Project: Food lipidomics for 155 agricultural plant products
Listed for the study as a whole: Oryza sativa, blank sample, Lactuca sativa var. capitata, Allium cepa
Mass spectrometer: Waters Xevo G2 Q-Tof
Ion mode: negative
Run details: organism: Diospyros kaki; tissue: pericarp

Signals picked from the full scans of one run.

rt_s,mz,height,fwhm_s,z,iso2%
406,243.899,1.8e2,3,-,-
406,180.839,4.6e2,2,-,-
406,1034.803,2.8e2,3,-,-
406,162.841,1.4e2,2,-,-
407,146.964,4.1e2,3,-,-
407,695.469,3.8e2,2,-,-
407,101.930,1.9e2,4,-,-
407,195.812,4.6e2,2,-,-
407,895.776,1.1e2,2,-,-
407,1445.956,2.7e2,2,-,-
407,122.038,1.3e2,4,-,-
407,322.715,3.5e2,3,-,-
407,137.009,2.0e2,2,-,-
408,144.884,2.7e2,9,-,-
408,101.935,4.3e2,2,-,-
408,221.843,2.9e2,6,-,-
408,1034.812,2.5e2,1,-,-
408,780.461,1.8e2,2,-,-
408,318.718,1.1e2,2,-,-
409,585.463,4.4e2,1,1,-
409,669.442,3.5e2,3,-,-
409,200.857,2.1e2,2,-,-
409,299.200,3.7e2,7,-,-
409,146.969,2.3e2,5,-,-
409,691.444,1.4e2,5,-,-
411,195.809,3.9e2,5,-,-
411,136.050,1.6e2,3,-,-
411,162.842,1.1e2,4,-,-
412,696.476,3.5e2,6,-,-
412,182.838,2.9e2,3,-,-
412,159.982,3.0e2,3,-,-
412,130.042,1.0e2,7,-,-
413,121.040,1.8e2,5,-,-
413,1062.784,1.6e2,5,-,-
414,219.845,4.1e2,8,-,-
414,562.454,2.4e2,3,-,-
414,669.453,3.7e2,10,1,-
414,187.942,1.9e2,4,-,-
414,133.012,1.1e2,3,-,-
415,671.472,4.2e2,3,-,-
415,142.883,2.4e2,6,-,-
415,106.042,1.3e2,2,-,-
416,695.462,3.8e2,7,-,-
416,320.716,2.2e2,3,-,-
416,300.209,1.8e2,2,-,-
416,144.878,2.4e2,1,-,-
416,101.933,2.1e2,6,-,-
416,122.036,1.1e2,4,-,-
416,134.037,2.4e2,5,-,-
416,699.501,1.9e2,3,-,-
416,145.927,1.8e2,1,-,-
416,159.979,3.6e2,2,-,-
417,120.057,2.2e2,3,-,-
417,219.843,4.2e2,2,-,-
418,146.965,4.2e2,4,-,-
418,670.456,1.7e2,3,-,-
418,123.056,1.4e2,3,-,-
418,146.879,1.2e2,3,-,-
418,197.808,4.7e2,4,-,-
419,134.894,2.1e2,1,-,-
419,896.794,1.4e2,2,-,-
419,122.034,1.1e2,3,-,-
419,1448.947,3.8e2,1,-,-
419,200.859,1.3e2,2,-,-
419,138.022,9.9e1,1,-,-
419,195.812,3.8e2,2,-,-
419,144.882,3.0e2,9,-,-
419,697.493,1.9e2,4,-,-
420,322.719,2.6e2,3,-,-
420,130.042,1.4e2,1,-,-
420,161.910,1.4e2,2,-,-
420,150.066,2.3e2,2,-,-
420,142.884,2.0e2,3,-,-
420,221.844,3.4e2,1,-,-
420,255.826,1.9e2,3,-,-
421,101.932,2.5e2,2,-,-
421,124.055,1.8e2,3,-,-
421,479.480,1.4e2,2,-,-
421,137.009,1.8e2,4,-,-
421,693.449,1.8e2,3,-,-
421,148.050,2.1e2,3,-,-
421,162.842,1.8e2,1,-,-
422,221.836,3.8e2,1,-,-
422,142.880,2.9e2,2,-,-
422,139.007,1.4e2,4,-,-
422,144.887,2.8e2,2,-,-
422,697.489,2.0e2,2,-,-
422,106.039,1.4e2,2,-,-
423,322.718,2.4e2,2,-,-
423,142.886,2.2e2,3,-,-
423,1448.972,2.2e2,2,-,-
423,219.849,4.0e2,3,-,-
423,146.965,3.5e2,3,-,-
423,123.053,2.1e2,4,-,-
423,324.721,1.2e2,2,-,-
424,699.503,2.2e2,2,-,-
424,160.846,2.8e2,1,-,-
424,671.477,1.9e2,2,-,-
424,645.462,1.6e2,2,-,-
424,133.015,1.3e2,2,-,-
424,144.927,1.3e2,2,-,-
424,146.968,4.2e2,2,-,-
425,615.516,1.4e2,2,-,-
425,200.858,2.1e2,2,-,-
425,197.811,4.2e2,2,-,-
425,615.540,1.7e2,4,-,-
425,699.484,1.3e2,1,-,-
425,575.465,2.4e2,2,-,-
426,255.821,1.4e2,2,-,-
426,669.450,3.6e2,3,-,-
426,199.809,2.2e2,3,-,-
426,696.471,4.0e2,2,-,-
426,673.490,1.5e2,2,-,-
427,120.056,1.8e2,2,-,-
427,695.466,4.3e2,4,-,-
427,485.278,1.9e2,1,-,-
427,693.446,1.7e2,3,-,-
427,116.930,1.7e2,2,-,-
427,1447.988,1.4e2,3,-,-
427,136.047,4.4e2,1,-,-
427,670.452,2.8e2,1,-,-
428,199.806,1.5e2,2,-,-
428,671.469,3.0e2,3,-,-
428,159.979,1.9e2,2,-,-
428,148.050,1.6e2,2,-,-
428,130.043,1.4e2,3,-,-
429,160.842,1.4e2,3,-,-
429,669.457,4.8e2,2,-,-
429,197.807,4.3e2,3,-,-
429,795.631,2.1e2,2,-,-
429,144.881,3.4e2,5,-,-
429,107.027,2.7e2,2,-,-
429,102.931,1.2e2,1,-,-
430,219.846,4.2e2,9,-,-
430,134.896,1.7e2,5,-,-
430,322.717,4.0e2,2,-,-
430,696.469,2.0e2,1,-,-
430,142.885,1.8e2,2,-,-
430,699.494,1.8e2,3,-,-
430,137.008,2.1e2,3,-,-
430,122.035,1.7e2,3,-,-
431,320.718,3.1e2,4,-,-
431,257.817,2.2e2,3,-,-
431,195.810,2.6e2,2,-,-
431,144.924,2.2e2,3,-,-
432,883.710,1.2e2,3,-,-
432,138.018,1.0e2,2,-,-
432,695.478,4.0e2,2,-,-
432,559.437,2.3e2,5,-,-
432,101.934,2.2e2,4,-,-
433,691.435,1.4e2,2,-,-
433,146.966,3.9e2,1,-,-
433,157.928,3.0e2,2,-,-
433,159.977,2.5e2,2,-,-
433,670.461,2.1e2,4,-,-
433,243.903,3.3e2,3,-,-
433,148.055,1.7e2,2,-,-
433,324.716,1.5e2,2,-,-
433,187.939,1.2e2,2,-,-
433,160.974,1.1e2,3,-,-
433,123.057,1.3e2,3,-,-
434,669.461,4.2e2,4,-,-
434,219.842,3.4e2,2,-,-
434,320.724,3.0e2,4,-,-
434,822.698,2.1e2,3,-,-
434,695.459,4.5e2,3,-,-
434,1451.009,4.0e2,2,-,-
434,187.945,3.1e2,1,-,-
434,134.896,3.4e2,2,-,-
435,106.043,1.2e2,1,-,-
435,138.022,2.9e2,1,-,-
435,124.054,1.2e2,2,-,-
435,299.206,4.3e2,3,-,-
435,697.478,1.7e2,5,-,-
435,121.035,1.5e2,2,-,-
436,195.817,3.1e2,3,-,-
436,142.881,2.4e2,5,-,-
436,699.505,1.7e2,4,-,-
436,144.879,2.6e2,3,-,-
436,670.465,1.8e2,3,-,-
436,101.932,1.1e2,1,-,-
437,322.719,4.0e2,3,-,-
437,320.717,4.6e2,7,-,-
437,671.470,3.8e2,1,-,-
437,156.986,1.2e2,2,-,-
437,142.885,3.3e2,3,-,-
437,831.671,3.0e2,3,-,-
437,559.440,2.6e2,2,-,-
437,148.052,1.5e2,3,-,-
438,197.809,5.1e2,5,-,-
438,157.933,2.1e2,2,-,-
438,696.460,1.9e2,3,-,-
438,110.042,1.9e2,6,-,-
438,231.928,1.4e2,5,-,-
439,133.013,2.7e2,2,-,-
439,133.038,2.3e2,5,-,-
439,101.935,1.6e2,3,-,-
439,257.824,2.5e2,4,-,-
439,695.465,4.9e2,4,-,-
439,669.451,3.4e2,5,-,-
439,697.466,1.9e2,4,-,-
439,300.205,1.2e2,5,-,-
439,179.858,1.0e2,2,-,-
439,245.890,2.2e2,3,-,-
439,144.057,1.8e2,3,-,-
439,123.055,1.4e2,2,-,-
440,221.845,2.6e2,3,-,-
441,122.037,2.0e2,4,-,-
441,243.955,1.7e2,4,-,-
441,134.040,1.5e2,5,-,-
442,508.519,4.3e2,3,-,-
442,159.979,2.2e2,4,-,-
443,322.716,3.6e2,3,-,-
443,139.009,1.7e2,2,-,-
444,221.847,3.5e2,4,-,-
444,162.841,2.1e2,3,-,-
444,107.027,1.9e2,2,-,-
445,695.474,3.8e2,3,-,-
445,697.494,2.4e2,3,-,-
445,299.204,5.2e2,2,-,-
445,320.722,2.4e2,3,-,-
446,199.804,2.5e2,3,-,-
446,121.035,1.6e2,2,-,-
446,197.805,4.2e2,3,-,-
446,101.935,1.8e2,2,-,-
446,199.808,3.4e2,2,-,-
446,324.719,1.9e2,2,-,-
446,322.721,2.8e2,2,-,-
446,144.929,2.0e2,2,-,-
446,127.054,1.4e2,4,-,-
447,195.818,3.3e2,2,-,-
447,300.204,1.2e2,2,-,-
447,197.810,3.1e2,2,-,-
447,124.057,1.2e2,2,-,-
447,146.879,3.3e2,2,-,-
448,696.476,1.8e2,1,-,-
448,279.919,1.8e2,2,-,-
448,195.812,3.4e2,2,-,-
448,159.982,2.7e2,3,-,-
448,142.885,3.4e2,3,-,-
448,257.822,1.7e2,3,-,-
448,148.059,1.3e2,3,-,-
448,144.924,1.1e2,2,-,-
449,588.479,2.2e2,4,-,-
449,588.468,2.4e2,2,-,-
449,121.038,2.0e2,2,-,-
449,160.979,1.7e2,1,-,-
450,318.716,1.3e2,2,-,-
450,197.809,2.7e2,1,-,-
450,107.025,1.4e2,3,-,-
450,670.439,2.3e2,2,-,-
450,115.923,1.8e2,2,-,-
450,320.716,3.7e2,2,-,-
451,221.842,2.9e2,2,-,-
451,199.803,2.2e2,2,-,-
451,136.054,1.3e2,3,-,-
451,191.861,1.1e2,3,-,-
451,159.975,2.1e2,2,-,-
451,223.836,1.7e2,2,-,-
451,587.464,5.1e2,3,-,-
452,672.480,3.7e2,2,-,-
452,696.475,4.1e2,1,-,-
452,148.053,1.7e2,4,-,-
452,134.900,1.2e2,2,-,-
452,143.029,1.4e2,3,-,-
453,669.454,4.1e2,2,-,-
453,299.196,3.5e2,2,-,-
453,133.013,1.4e2,3,-,-
453,943.759,1.4e2,2,-,-
453,691.432,1.3e2,2,-,-
453,245.900,1.2e2,2,-,-
453,130.040,2.2e2,2,-,-
453,127.053,2.1e2,1,-,-
453,137.011,1.4e2,1,-,-
454,159.983,2.7e2,2,-,-
454,136.050,2.6e2,2,-,-
454,146.964,2.0e2,4,-,-
454,160.842,1.2e2,3,-,-
454,693.446,1.5e2,2,-,-
454,146.967,2.7e2,2,-,-
454,320.716,2.3e2,1,-,-
454,318.724,2.0e2,2,-,-
455,164.841,1.0e2,2,-,-
455,221.845,2.8e2,3,-,-
455,697.487,3.3e2,3,-,-
455,142.883,3.1e2,2,-,-
455,671.471,2.9e2,4,-,-
455,187.941,2.8e2,4,-,-
456,116.926,1.8e2,4,-,-
456,106.043,1.2e2,3,-,-
456,696.473,3.1e2,3,-,-
456,485.287,1.3e2,3,-,-
456,695.472,3.9e2,2,-,-
456,137.036,1.5e2,2,-,-
457,221.847,5.1e2,2,-,-
457,263.889,2.8e2,2,-,-
457,219.847,4.6e2,4,-,-
457,164.840,1.3e2,2,-,-
457,102.933,9.8e1,2,-,-
458,146.962,2.3e2,2,-,-
458,201.805,1.1e2,3,-,-
458,699.508,2.2e2,5,-,-
458,139.009,2.0e2,2,-,-
459,101.934,2.2e2,1,-,-
459,319.226,1.1e2,1,-,-
459,134.034,3.4e2,1,-,-
460,243.904,2.7e2,2,-,-
460,144.880,3.6e2,4,-,-
460,142.884,2.8e2,3,-,-
460,320.715,2.2e2,5,-,-
460,976.827,2.2e2,2,-,-
460,127.052,1.1e2,3,-,-
460,200.863,1.0e2,4,-,-
460,144.883,5.2e2,4,-,-
460,257.819,3.4e2,2,-,-
460,162.842,1.9e2,3,-,-
460,322.716,1.9e2,1,-,-
460,182.840,1.7e2,4,-,-
461,195.809,4.0e2,2,-,-
461,299.201,5.1e2,9,-,-
461,849.753,1.0e2,2,-,-
462,322.706,5.1e2,3,-,-
462,319.231,1.4e2,1,-,-
462,199.810,2.2e2,4,-,-
462,144.926,1.7e2,1,-,-
462,221.840,3.4e2,2,-,-
462,559.438,1.7e2,1,-,-
462,318.725,1.2e2,2,-,-
462,148.049,1.6e2,2,-,-
463,671.462,2.5e2,4,-,-
463,696.470,3.2e2,3,-,-
463,121.043,2.3e2,2,-,-
464,109.044,4.2e2,2,-,-
464,195.810,4.0e2,2,-,-
464,320.721,3.4e2,3,-,-
464,319.228,1.4e2,2,-,-
464,134.035,2.0e2,2,-,-
464,849.762,1.9e2,2,-,-
464,299.205,5.0e2,4,-,-
464,130.040,2.2e2,1,-,-
464,673.481,1.7e2,2,-,-
465,697.476,4.2e2,2,-,-
465,162.841,2.4e2,2,-,-
465,322.718,3.6e2,4,-,-
465,142.884,2.0e2,3,-,-
465,127.048,3.3e2,3,-,-
465,221.843,3.2e2,2,-,-
465,699.488,1.7e2,2,-,-
465,159.901,1.1e2,2,-,-
466,101.934,1.9e2,3,-,-
466,695.468,4.0e2,3,-,-
466,778.678,3.4e2,5,-,-
466,199.809,2.2e2,2,-,-
466,137.013,2.0e2,4,-,-
467,975.821,1.7e2,3,-,-
467,142.880,3.0e2,3,-,-
467,219.845,2.8e2,2,-,-
467,696.476,2.6e2,2,-,-
467,107.027,2.4e2,2,-,-
467,1239.946,2.3e2,2,-,-
467,324.714,2.1e2,2,-,-
467,344.187,1.2e2,3,-,-
467,672.479,1.2e2,2,-,-
468,159.981,2.6e2,3,-,-
468,123.057,2.1e2,2,-,-
468,144.924,1.7e2,2,-,-
468,101.936,2.8e2,3,-,-
468,1241.936,1.7e2,2,-,-
468,199.808,4.3e2,1,-,-
468,318.719,3.7e2,1,-,-
468,1240.955,1.6e2,4,-,-
469,693.449,1.3e2,4,-,-
469,219.847,3.9e2,2,-,-
469,151.052,3.5e2,2,-,-
469,669.460,2.5e2,1,-,-
469,1240.918,1.6e2,5,-,-
469,142.884,3.9e2,3,-,-
470,146.880,1.6e2,3,-,-
470,221.845,4.0e2,6,-,-
470,134.861,1.8e2,2,-,-
471,319.230,1.5e2,6,-,-
471,1265.937,2.7e2,2,-,-
471,123.058,1.7e2,2,-,-
471,1255.918,1.5e2,2,-,-
471,144.884,3.5e2,4,-,-
471,136.052,2.1e2,1,-,-
472,750.629,5.1e2,4,-,-
472,130.042,1.4e2,1,-,-
472,696.480,1.0e2,2,-,-
472,300.206,1.6e2,1,-,-
473,199.805,5.0e2,2,-,-
473,322.719,2.6e2,2,-,-
473,751.629,2.0e2,2,-,-
473,195.808,3.0e2,3,-,-
473,990.794,1.3e2,3,-,-
474,320.717,3.4e2,2,-,-
474,146.966,2.8e2,2,-,-
474,221.842,2.7e2,3,-,-
474,180.862,2.4e2,2,-,-
474,142.887,2.3e2,1,-,-
